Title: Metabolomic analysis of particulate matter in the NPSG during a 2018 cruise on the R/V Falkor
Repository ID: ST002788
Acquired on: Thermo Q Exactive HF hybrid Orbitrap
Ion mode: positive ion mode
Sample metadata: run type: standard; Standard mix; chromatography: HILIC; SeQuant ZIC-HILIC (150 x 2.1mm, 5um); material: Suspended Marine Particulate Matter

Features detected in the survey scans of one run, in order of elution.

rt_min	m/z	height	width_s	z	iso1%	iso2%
9.85	225.148	4.1e4	15	-	-	-
9.85	207.138	4.0e4	15	-	-	-
9.87	98.069	4.9e4	13	-	-	-
9.87	202.108	4.5e4	15	-	-	-
9.87	354.051	4.5e4	9	-	-	-
9.87	114.103	3.7e4	7	-	-	-
9.87	228.232	3.4e4	9	-	-	-
9.88	164.107	4.7e4	14	-	-	-
9.88	147.117	3.9e4	14	-	-	-
9.90	180.062	8.5e4	13	-	-	-
9.90	266.160	5.2e4	9	-	-	-
9.90	242.223	4.1e4	5	-	-	-
9.91	290.269	4.8e4	12	-	-	-
9.91	139.087	4.8e4	17	-	-	-
9.91	142.086	4.4e4	13	-	-	-
9.91	280.176	4.4e4	20	-	-	-
9.94	116.118	6.1e4	131	-	-	-
9.94	117.102	4.5e4	24	-	-	-
9.94	439.995	4.5e4	19	-	-	-
9.94	151.123	4.4e4	7	-	-	-
9.94	83.086	3.3e4	6	-	-	-
9.97	207.073	6.4e4	41	-	-	-
9.97	273.133	5.9e4	17	-	-	-
9.97	144.052	5.5e4	359	-	-	-
9.97	135.102	5.3e4	17	-	-	-
9.97	156.991	3.9e4	8	-	-	-
9.99	152.047	5.5e4	12	-	-	-
9.99	143.107	4.9e4	23	-	-	-
9.99	277.199	4.4e4	10	-	-	-
9.99	253.180	4.3e4	12	-	-	-
10.00	139.988	6.5e4	250	-	-	-
10.00	209.154	4.8e4	25	-	-	-
10.00	855.161	4.7e4	18	-	-	-
10.00	226.108	4.3e4	9	-	-	-
10.02	350.217	7.3e4	135	-	-	-
10.02	439.567	6.2e4	18	-	-	-
10.02	382.243	5.1e4	32	-	-	-
10.02	198.149	4.9e4	7	-	-	-
10.02	218.102	4.0e4	7	-	-	-
10.03	123.394	5.4e4	12	-	-	-
10.05	131.686	9.7e4	11	-	-	-
10.05	132.470	9.2e4	11	-	-	-
10.05	131.997	9.1e4	14	-	-	-
10.05	122.689	5.3e4	12	-	-	-
10.05	382.058	3.8e4	5	-	-	-
10.06	115.051	5.6e4	11	-	-	-
10.06	251.128	5.3e4	6	-	-	-
10.06	202.180	4.5e4	11	-	-	-
10.06	185.154	4.3e4	7	-	-	-
10.08	340.035	7.6e4	13	-	-	-
10.08	172.116	5.8e4	21	-	-	-
10.08	364.197	4.6e4	5	-	-	-
10.09	231.093	8.2e4	11	-	-	-
10.09	90.526	7.5e4	43	-	-	-
10.09	199.133	5.7e4	50	-	-	-
10.09	382.046	5.6e4	7	-	-	-
10.09	183.138	5.2e4	116	-	-	-
10.09	150.027	4.6e4	9	-	-	-
10.11	189.076	7.8e4	123	-	-	-
10.11	227.279	6.4e4	27	-	-	-
10.11	91.543	6.2e4	22	-	-	-
10.11	302.160	5.0e4	16	-	-	-
10.11	232.984	4.7e4	16	-	-	-
10.11	218.003	4.4e4	8	-	-	-
10.11	289.165	3.9e4	7	-	-	-
10.11	252.067	3.7e4	4	-	-	-
10.11	163.133	3.5e4	15	-	-	-
10.12	239.164	4.0e4	26	-	-	-
10.14	163.112	5.0e4	66	-	-	-
10.14	315.180	4.7e4	7	-	-	-
10.14	222.149	4.1e4	6	-	-	-
10.14	147.117	3.6e4	5	-	-	-
10.15	165.064	9.1e4	22	-	-	-
10.15	150.091	6.1e4	52	-	-	-
10.15	99.041	5.7e4	29	-	-	-
10.15	139.086	4.6e4	11	-	-	-
10.15	231.123	4.5e4	24	-	-	-
10.15	112.062	3.6e4	5	-	-	-
10.17	852.143	7.8e4	32	-	-	-
10.17	257.102	6.0e4	30	-	-	-
10.17	207.018	5.8e4	52	-	-	-
10.17	225.148	5.6e4	24	-	-	-
10.17	136.076	4.1e4	7	-	-	-
10.18	157.074	6.2e4	11	-	-	-
10.18	234.185	5.4e4	5	-	-	-
10.20	73.077	6.7e4	65	-	-	-
10.20	153.077	5.5e4	6	-	-	-
10.21	84.056	4.8e4	72	-	-	-
10.21	85.065	3.8e4	13	-	-	-
10.23	161.096	6.0e4	378	-	-	-
10.23	269.175	5.5e4	14	-	-	-
10.23	113.096	4.5e4	7	-	-	-
10.23	73.065	4.5e4	15	-	-	-
10.23	172.133	4.1e4	23	-	-	-
10.23	115.095	3.8e4	10	-	-	-
10.24	184.073	7.1e4	12	-	-	-
10.24	122.968	6.1e4	6	-	-	-
10.24	279.159	6.0e4	195	-	-	-
10.24	90.526	5.9e4	4	-	-	-
10.24	83.050	5.7e4	17	-	-	-
10.24	154.123	4.9e4	9	-	-	-
10.24	108.081	4.8e4	18	-	-	-
10.24	341.196	4.8e4	14	-	-	-
10.24	149.133	4.5e4	4	-	-	-
10.24	168.102	4.4e4	12	-	-	-
10.24	216.123	4.1e4	14	-	-	-
10.24	63.058	4.0e4	13	-	-	-
10.24	280.092	3.9e4	4	-	-	-
10.26	183.036	4.8e4	30	-	-	-
10.26	366.212	3.5e4	7	-	-	-
10.27	209.154	6.1e4	14	-	-	-
10.27	290.269	5.4e4	4	-	-	-
10.27	157.170	4.9e4	14	-	-	-
10.27	151.123	4.8e4	18	-	-	-
10.27	236.113	3.4e4	7	-	-	-
10.29	279.001	5.3e4	64	-	-	-
10.29	132.966	5.1e4	34	-	-	-
10.29	153.127	4.3e4	8	-	-	-
10.29	408.223	4.0e4	5	-	-	-
10.30	197.995	7.0e4	153	-	-	-
10.30	106.038	4.2e4	21	-	-	-
10.30	436.254	3.9e4	6	-	-	-
10.33	195.088	4.5e4	14	-	-	-
10.33	202.108	4.3e4	13	-	-	-
10.33	185.154	4.2e4	25	-	-	-
10.33	243.016	4.0e4	5	-	-	-
10.35	138.028	9.8e4	173	-	-	-
10.35	183.032	5.4e4	4	-	-	-
10.35	107.050	4.3e4	4	-	-	-
10.36	137.056	6.0e4	385	-	-	-
10.36	207.138	4.3e4	5	-	-	-
10.36	222.149	3.8e4	16	-	-	-
10.38	202.180	5.4e4	55	-	-	-
10.38	122.689	4.9e4	21	-	-	-
10.38	98.069	4.6e4	59	-	-	-
10.38	280.176	4.3e4	6	-	-	-
10.38	309.041	4.2e4	22	-	-	-
10.38	222.170	4.0e4	5	-	-	-
10.38	294.155	3.9e4	20	-	-	-
10.39	139.087	5.6e4	16	-	-	-
10.39	128.082	4.2e4	5	-	-	-
10.41	212.074	6.2e4	27	-	-	-
10.41	147.117	4.3e4	23	-	-	-
10.42	502.915	4.4e4	14	-	-	-
10.42	329.964	4.2e4	8	-	-	-
10.42	97.040	3.9e4	7	-	-	-
10.42	364.196	3.5e4	6	-	-	-
10.44	105.954	5.0e4	16	-	-	-
10.45	102.055	9.8e4	24	-	-	-
10.47	284.295	5.1e4	20	-	-	-
10.47	152.047	3.8e4	12	-	-	-
10.47	278.212	3.6e4	5	-	-	-
10.47	126.078	3.2e4	9	-	-	-
10.48	454.961	5.5e4	51	-	-	-
10.48	302.160	5.4e4	20	-	-	-
10.48	115.095	5.0e4	11	-	-	-
10.48	183.033	4.8e4	27	-	-	-
10.48	142.035	4.7e4	8	-	-	-
10.48	136.076	4.5e4	7	-	-	-
10.50	122.968	9.3e4	14	-	-	-
10.50	370.046	4.2e4	12	-	-	-
10.50	167.143	4.2e4	12	-	-	-
10.51	123.112	9.0e4	27	-	-	-
10.51	163.133	3.7e4	13	-	-	-
10.51	353.981	3.6e4	6	-	-	-
10.51	175.112	3.5e4	5	-	-	-
10.53	163.033	4.6e4	35	-	-	-
10.53	96.081	4.3e4	29	-	-	-
10.53	149.133	3.7e4	13	-	-	-
10.53	647.883	3.6e4	7	-	-	-
10.53	251.128	3.5e4	8	-	-	-
10.54	160.097	5.6e4	48	-	-	-
10.54	320.109	5.5e4	14	-	-	-
10.54	352.197	5.4e4	42	-	-	-
10.54	222.170	5.1e4	17	-	-	-
10.54	382.244	4.6e4	13	-	-	-
10.54	438.998	4.6e4	17	-	-	-
10.54	193.002	4.5e4	15	-	-	-
10.54	178.986	4.4e4	24	-	-	-
10.54	207.073	4.4e4	11	-	-	-
10.56	396.037	4.9e4	14	-	-	-
10.56	177.091	4.7e4	27	-	-	-
10.57	112.084	5.0e4	43	-	-	-
10.57	85.065	4.8e4	19	-	-	-
10.57	151.035	4.4e4	14	-	-	-
10.57	315.999	3.9e4	8	-	-	-
10.57	157.170	3.6e4	23	-	-	-
10.59	72.045	5.0e4	17	-	-	-
10.59	97.040	4.0e4	7	-	-	-
10.59	106.038	4.0e4	26	-	-	-
10.59	164.107	3.8e4	14	-	-	-
10.60	128.118	5.2e4	25	-	-	-
10.60	105.954	5.0e4	24	-	-	-
10.60	96.958	4.7e4	14	-	-	-
10.60	328.978	3.9e4	5	-	-	-
10.62	95.546	7.0e4	47	-	-	-
10.62	171.076	7.0e4	14	-	-	-
10.62	178.123	5.5e4	22	-	-	-
10.62	210.113	4.6e4	25	-	-	-
10.62	258.134	4.3e4	24	-	-	-
